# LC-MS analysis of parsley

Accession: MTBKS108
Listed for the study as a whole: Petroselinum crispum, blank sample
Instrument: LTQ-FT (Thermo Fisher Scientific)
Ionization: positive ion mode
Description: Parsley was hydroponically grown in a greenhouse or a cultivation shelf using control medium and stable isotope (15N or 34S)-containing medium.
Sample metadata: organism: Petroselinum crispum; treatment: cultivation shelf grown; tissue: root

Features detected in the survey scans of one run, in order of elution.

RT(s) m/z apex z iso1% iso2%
5983 614.3059 8.6e4 - - -
5983 691.0943 7.2e4 - - -
5983 502.6226 4.3e4 - - -
5983 569.4351 3.0e4 1 49 -
5987 1286.1692 4.2e4 1 98 62
5987 342.2553 2.9e4 1 31 -
5989 394.9226 3.7e4 - - -
5993 614.3261 6.5e4 - - -
5993 502.6346 4.1e4 - - -
5993 394.9281 3.3e4 - - -
5997 649.5589 6.8e4 - - -
5999 569.3586 8.6e4 1 34 -
5999 552.8999 4.5e4 - - -
6001 961.8446 5.9e4 1 78 -
6001 614.3040 4.3e4 - - -
6003 650.5622 3.1e4 - - -
6005 691.0882 4.0e4 - - -
6007 328.2845 3.8e4 - - -
6007 394.9222 3.7e4 - - -
6009 614.3200 8.9e4 - - -
6009 475.3936 8.1e4 1 36 -
6009 691.1117 7.4e4 - - -
6009 502.6256 4.6e4 - - -
6009 789.8369 4.3e4 - - -
6011 552.8895 7.8e4 - - -
6011 502.6304 4.8e4 - - -
6011 516.4203 3.8e4 1 27 -
6011 659.3693 3.1e4 1 37 -
6011 921.4710 3.0e4 - - -
6011 1105.7554 2.8e4 - - -
6012 614.3406 5.7e4 - - -
6012 552.9073 5.4e4 - - -
6012 327.2714 4.2e4 - - -
6012 651.1560 4.0e4 - - -
6012 502.6445 3.1e4 - - -
6016 614.3271 5.9e4 - - -
6016 449.2899 3.6e4 - - -
6016 762.4151 3.0e4 1 55 -
6018 603.4160 1.3e5 1 41 -
6018 552.8818 6.8e4 - - -
